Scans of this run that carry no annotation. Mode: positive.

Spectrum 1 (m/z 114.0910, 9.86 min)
113.071 [9.4], 113.096 [6.1], 114.024 [10.0], 114.089 [100.0], 114.123 [12.8]

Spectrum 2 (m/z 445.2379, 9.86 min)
80.024 [30.1], 97.063 [19.5], 113.131 [26.0], 115.075 [20.1], 132.101 [14.7], 149.023 [19.5], 173.080 [20.7], 191.150 [20.3], 209.203 [5.6], 225.155 [10.6], 246.162 [11.8], 247.144 [14.7], 296.190 [11.8], 337.345 [8.6], 354.829 [14.7], 399.224 [10.9], 422.030 [10.9], 443.161 [8.6], 443.223 [9.7], 443.328 [11.5], 445.242 [100.0]

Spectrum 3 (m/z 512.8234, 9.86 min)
126.067 [39.0], 137.100 [64.4], 137.140 [54.2], 249.147 [100.0], 281.130 [40.7], 281.166 [40.7], 307.827 [33.9], 325.814 [36.5], 328.217 [26.3], 374.965 [34.7], 381.804 [9.3], 433.154 [44.1], 475.345 [44.1], 489.820 [51.7], 494.337 [43.2], 499.208 [48.3], 510.300 [33.9]

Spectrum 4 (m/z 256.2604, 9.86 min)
219.215 [16.3], 224.118 [20.5], 230.250 [17.0], 239.168 [17.0], 256.259 [100.0]

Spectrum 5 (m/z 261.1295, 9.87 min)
107.067 [12.6], 161.129 [10.7], 183.143 [13.9], 203.081 [4.4], 203.102 [10.0], 204.059 [10.0], 261.133 [100.0]

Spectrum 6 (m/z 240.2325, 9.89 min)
111.089 [8.1], 153.123 [11.9], 183.104 [15.5], 206.087 [18.3], 233.964 [6.2], 240.229 [100.0]

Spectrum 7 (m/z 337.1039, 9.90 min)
80.951 [15.3], 97.067 [8.2], 197.078 [7.8], 220.128 [7.5], 239.184 [10.6], 245.062 [9.5], 261.201 [7.1], 265.089 [9.9], 295.119 [10.8], 302.858 [3.9], 335.169 [17.9], 335.222 [7.8], 337.102 [100.0]

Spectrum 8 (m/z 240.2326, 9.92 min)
195.104 [8.3], 205.198 [13.9], 240.234 [100.0]

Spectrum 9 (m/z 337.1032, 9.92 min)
212.199 [6.9], 264.171 [9.1], 267.115 [4.1], 303.302 [7.3], 308.912 [9.7], 321.383 [7.4], 335.162 [11.0], 335.203 [15.4], 335.234 [9.1], 337.108 [100.0]

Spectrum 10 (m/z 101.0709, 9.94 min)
82.934 [3.3], 101.071 [100.0]

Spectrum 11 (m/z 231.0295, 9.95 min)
124.096 [33.5], 148.086 [50.9], 165.971 [59.3], 171.994 [100.0], 213.123 [28.1]

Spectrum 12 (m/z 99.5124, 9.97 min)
91.509 [33.1], 92.947 [9.3], 99.513 [100.0]

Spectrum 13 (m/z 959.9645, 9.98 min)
151.079 [4.3], 208.147 [4.3], 214.914 [2.3], 281.253 [3.0], 286.849 [3.2], 309.857 [3.6], 329.210 [4.2], 371.080 [3.4], 380.101 [2.8], 396.859 [2.3], 403.925 [2.6], 575.046 [2.6], 584.621 [3.2], 607.128 [3.2], 625.579 [3.3], 634.811 [2.5], 733.983 [2.3], 742.952 [3.3], 804.481 [3.3], 933.602 [2.7], 957.999 [2.8], 959.963 [100.0]

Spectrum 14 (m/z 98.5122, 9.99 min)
79.014 [7.8], 87.002 [68.8], 87.040 [5.9], 92.950 [36.1], 96.009 [100.0]

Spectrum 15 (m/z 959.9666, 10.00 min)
149.097 [1.8], 160.082 [2.2], 168.946 [1.9], 175.111 [1.6], 193.125 [2.3], 220.995 [2.9], 265.157 [2.5], 272.849 [2.1], 284.062 [2.1], 331.195 [2.1], 333.216 [1.6], 362.840 [1.7], 387.959 [1.9], 393.088 [1.8], 403.846 [2.3], 457.075 [1.6], 494.714 [1.8], 548.263 [3.2], 806.949 [1.9], 909.393 [2.0], 957.994 [3.9], 959.966 [100.0]

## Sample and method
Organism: Homo sapiens
Instrument: maXis
Preparation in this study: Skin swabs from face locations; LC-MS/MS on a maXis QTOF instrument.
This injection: time: day 14, 88 hours after use; material: facial skin swab; treatment: Colgate facial cleanser
Study: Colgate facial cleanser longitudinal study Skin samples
